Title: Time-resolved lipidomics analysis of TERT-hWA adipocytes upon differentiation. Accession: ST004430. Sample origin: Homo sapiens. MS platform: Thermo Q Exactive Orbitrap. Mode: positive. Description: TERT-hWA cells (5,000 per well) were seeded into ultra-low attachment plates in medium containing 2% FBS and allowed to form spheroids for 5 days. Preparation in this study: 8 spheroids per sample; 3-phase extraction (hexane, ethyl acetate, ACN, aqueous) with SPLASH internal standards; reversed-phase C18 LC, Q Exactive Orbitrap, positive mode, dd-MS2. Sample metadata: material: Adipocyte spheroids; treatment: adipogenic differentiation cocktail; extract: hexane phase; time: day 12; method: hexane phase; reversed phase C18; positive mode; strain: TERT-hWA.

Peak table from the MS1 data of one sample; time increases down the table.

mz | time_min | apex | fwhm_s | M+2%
399.3475 | 26.88 | 4.7e4 | 27 | -
322.2230 | 26.88 | 4.6e4 | 16 | -
475.4155 | 26.93 | 2.5e5 | 560 | -
758.2225 | 26.93 | 1.8e5 | 781 | -
377.3267 | 26.93 | 7.3e4 | 632 | -
392.7959 | 26.93 | 4.8e4 | 24 | -
647.4599 | 26.97 | 4.3e5 | 587 | -
687.2022 | 26.97 | 9.4e4 | 715 | -
902.8178 | 26.97 | 6.6e4 | 58 | -
257.1751 | 26.97 | 5.0e4 | 34 | -
553.1985 | 26.97 | 4.8e4 | 42 | -
852.8016 | 26.97 | 4.8e4 | 32 | -
544.4582 | 26.97 | 4.8e4 | 24 | -
698.2558 | 27.02 | 2.2e5 | 723 | -
320.3162 | 27.02 | 7.1e4 | 640 | -
285.2983 | 27.02 | 6.8e4 | 573 | -
527.8669 | 27.02 | 6.5e4 | 24 | -
551.5149 | 27.02 | 6.3e4 | 40 | -
311.1846 | 27.02 | 5.7e4 | 268 | -
377.2689 | 27.02 | 5.3e4 | 164 | -
288.2537 | 27.02 | 5.3e4 | 72 | -
323.1469 | 27.02 | 4.5e4 | 16 | -
468.3902 | 27.06 | 2.9e5 | 1219 | -
612.1834 | 27.06 | 2.0e5 | 709 | -
433.3318 | 27.06 | 1.7e5 | 632 | -
584.4739 | 27.06 | 1.3e5 | 779 | -
335.2214 | 27.06 | 1.1e5 | 661 | -
644.4952 | 27.06 | 8.3e4 | 680 | -
260.1496 | 27.06 | 5.7e4 | 255 | -
307.1896 | 27.06 | 4.7e4 | 103 | -
399.2298 | 27.10 | 2.5e5 | 731 | -
492.4420 | 27.10 | 2.5e5 | 313 | -
289.2740 | 27.10 | 1.9e5 | 672 | -
414.3134 | 27.10 | 1.7e5 | 664 | -
263.6847 | 27.10 | 1.6e5 | 101 | -
520.4374 | 27.10 | 6.8e4 | 551 | -
362.7594 | 27.10 | 6.5e4 | 324 | -
334.8373 | 27.10 | 6.4e4 | 475 | -
667.9513 | 27.10 | 6.2e4 | 74 | -
498.4005 | 27.10 | 4.7e4 | 42 | -
